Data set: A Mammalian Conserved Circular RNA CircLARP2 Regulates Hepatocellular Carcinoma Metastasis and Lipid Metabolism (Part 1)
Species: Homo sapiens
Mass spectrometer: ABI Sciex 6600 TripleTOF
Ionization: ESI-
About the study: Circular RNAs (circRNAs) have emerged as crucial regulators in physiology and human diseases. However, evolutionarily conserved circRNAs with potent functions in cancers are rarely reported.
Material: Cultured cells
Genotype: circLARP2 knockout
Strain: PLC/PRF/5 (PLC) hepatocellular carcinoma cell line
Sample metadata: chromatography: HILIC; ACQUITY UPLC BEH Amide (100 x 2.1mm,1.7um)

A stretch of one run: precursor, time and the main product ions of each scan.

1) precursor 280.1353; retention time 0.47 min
79.9563;12 | 96.9595;100 | 118.9254;9

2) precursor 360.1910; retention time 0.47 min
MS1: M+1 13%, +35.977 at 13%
41.9981;13 | 79.9525;7 | 80.9658;7 | 96.9623;13 | 353.0456;81 |
353.0746;7 | 353.1908;100 | 353.2304;13 | 360.1860;26

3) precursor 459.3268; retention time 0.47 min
187.0486;50 | 323.1519;50 | 353.0482;100 | 353.1908;50

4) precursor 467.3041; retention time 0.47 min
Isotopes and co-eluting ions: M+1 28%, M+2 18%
96.9582;7 | 459.3188;7 | 460.3252;1 | 467.3004;100

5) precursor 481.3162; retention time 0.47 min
96.9609;7 | 467.3065;100 | 468.3033;5 | 481.3157;33

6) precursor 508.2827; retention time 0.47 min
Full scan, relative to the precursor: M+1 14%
41.9971;2 | 96.9595;2 | 187.0005;2 | 232.1290;2 | 232.1440;2 |
339.1913;2 | 372.0614;2 | 467.3004;18 | 481.3064;12 | 482.2841;4 |
482.3212;2 | 506.6823;2 | 508.2808;100

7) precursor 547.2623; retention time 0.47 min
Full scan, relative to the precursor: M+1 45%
467.3004;100 | 468.3033;5 | 508.2839;4

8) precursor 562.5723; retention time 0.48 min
467.3065;100 | 468.3094;5 | 483.1702;11

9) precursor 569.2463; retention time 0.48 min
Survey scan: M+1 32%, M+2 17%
96.9595;2 | 339.1421;1 | 449.2918;6 | 467.2973;3 | 483.1578;1 |
483.3091;1 | 563.3446;1 | 567.4609;1 | 569.2498;100

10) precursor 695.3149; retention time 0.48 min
59.0107;7 | 449.2858;5 | 569.1894;4 | 569.2464;81 | 570.2492;7 |
695.3103;100

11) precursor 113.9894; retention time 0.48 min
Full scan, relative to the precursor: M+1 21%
68.9990;100 | 70.0006;84

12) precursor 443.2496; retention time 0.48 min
154.9612;4 | 268.0852;13 | 283.1086;34 | 283.2552;8 | 337.2015;4 |
359.1494;60 | 360.1594;17 | 363.2245;4 | 427.2141;100 | 428.2021;4 |
443.2482;17

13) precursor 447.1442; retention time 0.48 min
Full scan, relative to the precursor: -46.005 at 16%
68.9978;28 | 80.9671;18 | 96.9609;9 | 112.9795;9 | 156.9881;9 |
172.9908;9 | 223.0293;9 | 224.0251;9 | 225.0020;9 | 283.1039;9 |
283.2599;9 | 311.1585;100 | 312.1557;9 | 325.1859;28 | 339.1887;9 |
341.1972;9 | 353.0456;9 | 353.1512;28 | 358.9897;9 | 359.1441;56 |
363.1469;9 | 427.2053;18 | 443.2690;18

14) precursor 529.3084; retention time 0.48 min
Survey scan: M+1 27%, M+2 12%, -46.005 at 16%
153.0222;33 | 242.0091;33 | 311.1659;100 | 359.1441;33 | 427.2257;67 |
447.0816;33 | 447.2450;33 | 527.6530;33

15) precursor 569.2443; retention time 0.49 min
96.9637;1 | 449.2918;6 | 467.3095;21 | 569.2397;100

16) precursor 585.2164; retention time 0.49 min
159.0830;4 | 449.2858;14 | 467.3004;11 | 569.2397;100 | 570.2257;4 |
570.2458;4

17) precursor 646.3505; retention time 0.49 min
96.9568;4 | 128.0060;4 | 210.0111;9 | 210.0294;4 | 297.1447;4 |
325.1783;4 | 346.1753;24 | 367.2230;4 | 368.1633;9 | 409.2095;4 |
409.2323;4 | 428.1701;18 | 449.2829;9 | 449.3037;4 | 467.3034;9 |
564.3456;100 | 565.3207;4 | 565.3408;18 | 569.2028;13 | 569.2363;36 |
570.2391;4 | 585.1121;4 | 585.2175;51 | 585.2889;4 | 585.3229;13 |
585.3535;18 | 585.4011;13 | 585.4215;9 | 585.4419;4 | 586.2309;4 |
586.3160;13 | 586.3398;4 | 587.3201;4 | 646.3545;9

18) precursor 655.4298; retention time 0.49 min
59.0172;33 | 205.1605;22 | 277.1820;22 | 277.1960;11 | 307.1487;11 |
346.1622;22 | 347.2113;22 | 347.2244;22 | 428.1759;22 | 437.2221;11 |
437.2427;22 | 437.2544;43 | 449.2233;11 | 564.3188;43 | 564.3489;100 |
565.3240;22 | 569.2229;11 | 569.2665;11 | 570.2224;11 | 570.2458;33 |
570.2626;11 | 585.1835;11 | 585.2209;11 | 585.2447;11 | 585.3535;11 |
586.3160;11 | 646.3152;11 | 646.3688;22 | 646.4188;22 | 653.3573;11

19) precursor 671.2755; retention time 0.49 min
84.9509;10 | 277.1820;20 | 395.2408;10 | 437.2456;10 | 564.3256;10 |
564.3589;20 | 565.3474;20 | 570.2156;10 | 570.2391;20 | 571.2361;10 |
573.3000;10 | 655.2695;10 | 655.3018;10 | 655.4205;62 | 656.3885;10 |
671.2751;100

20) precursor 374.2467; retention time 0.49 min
232.1076;100

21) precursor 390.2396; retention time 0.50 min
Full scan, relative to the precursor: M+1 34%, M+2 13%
374.2383;100 | 390.2396;20

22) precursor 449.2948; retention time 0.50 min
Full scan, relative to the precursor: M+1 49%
71.0129;6 | 79.9512;6 | 96.9609;11 | 112.9765;6 | 159.0830;6 |
210.8795;6 | 226.0128;6 | 231.9962;6 | 283.2670;6 | 305.1671;6 |
305.2039;6 | 305.2309;6 | 347.2192;6 | 372.2403;11 | 374.2518;100 |
375.2583;11 | 390.2341;97 | 391.2368;6 | 431.0242;6 | 449.2948;80

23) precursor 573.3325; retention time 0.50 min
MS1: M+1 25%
96.9582;1 | 112.9870;1 | 449.3007;3 | 485.2820;29 | 486.2668;3 |
493.2885;1 | 573.3370;100

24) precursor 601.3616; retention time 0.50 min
61.9887;5 | 383.1357;5 | 384.1293;5 | 485.2913;17 | 565.3541;5 |
573.3303;79 | 574.3232;11 | 601.3648;100

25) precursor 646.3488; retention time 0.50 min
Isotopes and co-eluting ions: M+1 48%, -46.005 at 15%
210.0192;6 | 346.1753;11 | 368.1498;6 | 428.1585;9 | 428.1759;14 |
564.3289;100 | 565.3307;9 | 573.3101;9 | 573.3303;14 | 586.3024;9 |
601.2821;6 | 601.3614;28 | 646.3438;11

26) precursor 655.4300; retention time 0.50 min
59.0139;6 | 61.9898;6 | 82.9541;3 | 277.1797;6 | 283.2646;3 |
346.1779;6 | 346.1936;3 | 347.2166;6 | 368.1471;3 | 395.2464;3 |
428.1759;3 | 437.2603;12 | 437.2750;3 | 485.2727;3 | 564.3422;35 |
565.3240;9 | 569.2296;3 | 570.2526;6 | 573.3270;6 | 573.3404;3 |
601.3373;3 | 646.3295;6 | 646.3903;12 | 655.4241;100

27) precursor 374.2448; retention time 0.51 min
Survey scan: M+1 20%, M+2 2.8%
232.1097;1 | 374.2437;100

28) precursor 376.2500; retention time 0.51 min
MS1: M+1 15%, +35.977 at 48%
374.2437;100 | 376.2497;17

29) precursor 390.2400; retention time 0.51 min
59.0172;48 | 60.0155;7 | 61.9854;4 | 79.9550;3 | 80.9633;3 |
96.9637;3 | 175.0166;4 | 283.2575;5 | 305.2137;4 | 333.1653;3 |
372.2240;5 | 374.2437;39 | 375.2447;3 | 376.1952;3 | 376.2525;25 |
390.2368;100

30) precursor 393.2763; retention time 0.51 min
59.0096;7 | 61.9887;14 | 80.9658;7 | 96.9623;14 | 112.9855;7 |
123.9967;7 | 172.9982;7 | 175.0148;7 | 283.2599;21 | 289.1552;14 |
309.1590;7 | 311.1684;21 | 311.2849;7 | 319.2234;7 | 332.1479;7 |
372.2294;7 | 374.2355;14 | 376.2443;14 | 376.2661;21 | 390.2008;7 |
390.2368;100 | 391.2396;14

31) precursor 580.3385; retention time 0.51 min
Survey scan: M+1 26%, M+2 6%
374.2410;100 | 375.2583;7 | 580.3363;51

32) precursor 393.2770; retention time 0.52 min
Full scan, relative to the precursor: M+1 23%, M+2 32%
59.0150;100 | 61.9854;14 | 96.9609;11 | 133.0011;11 | 255.2303;7 |
283.2668;11 | 311.1681;21 | 311.2921;30 | 319.2307;11 | 390.2171;7 |
390.2393;7

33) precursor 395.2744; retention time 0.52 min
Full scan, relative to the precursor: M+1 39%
59.0161;100 | 61.9854;10 | 79.9524;19 | 80.9683;10 | 95.9562;19 |
96.9540;10 | 112.9795;10 | 135.0557;10 | 179.0341;10 | 196.0047;10 |
205.1422;10 | 205.1563;10 | 206.9151;10 | 277.1794;29 | 297.2244;19 |
297.2801;10 | 300.8985;10 | 307.1706;10 | 311.1607;39 | 311.2970;39 |
319.2206;19 | 321.2247;10 | 335.1582;19 | 337.2090;19 | 337.2400;10 |
351.1259;10 | 351.3023;10 | 393.2067;10 | 393.2262;39 | 393.2429;39 |
393.3516;10 | 395.2740;10

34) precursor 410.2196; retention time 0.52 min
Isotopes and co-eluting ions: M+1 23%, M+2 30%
59.0128;60 | 61.9854;40 | 79.9562;60 | 96.9623;40 | 112.9810;20 |
119.9434;20 | 141.0116;20 | 177.0804;20 | 256.2325;20 | 277.1794;60 |
283.2691;20 | 311.1656;40 | 313.2960;20 | 325.1552;20 | 325.1780;100 |
337.2116;20 | 350.2864;20 | 353.0506;60 | 353.1905;20 | 366.2190;20 |
366.2485;40 | 374.2352;60 | 374.2542;40 | 377.2531;20 | 395.0506;20 |
395.2321;40 | 395.2489;60 | 395.3830;60 | 395.3914;20 | 396.2244;40

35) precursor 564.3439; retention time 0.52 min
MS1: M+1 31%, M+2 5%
41.9981;1 | 59.0139;1 | 564.3384;100

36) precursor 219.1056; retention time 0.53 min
68.9931;26 | 79.9587;44 | 80.9683;9 | 82.9553;100 | 112.9869;20 |
119.9896;40 | 124.0014;5 | 124.0139;5 | 124.9420;13

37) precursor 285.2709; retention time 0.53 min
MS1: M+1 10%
283.2644;100 | 285.2710;12

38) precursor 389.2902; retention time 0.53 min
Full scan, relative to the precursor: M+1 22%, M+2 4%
59.0139;100

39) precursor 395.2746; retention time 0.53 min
59.0139;100 | 132.9979;5 | 277.1794;5

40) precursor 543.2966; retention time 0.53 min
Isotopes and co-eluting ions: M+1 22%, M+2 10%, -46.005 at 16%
59.0150;100 | 92.9262;5 | 94.9773;5 | 185.1584;16 | 213.1852;5 |
229.0541;11 | 277.1818;5 | 311.1607;5 | 311.1756;5 | 321.2222;5 |
337.1884;5 | 339.1910;5 | 352.0322;5 | 353.0426;5 | 353.1879;5 |
395.0645;5 | 395.2349;11 | 395.2600;5 | 395.3411;5 | 395.3914;11 |
396.2300;11 | 434.3061;5 | 485.2847;5 | 543.3017;11
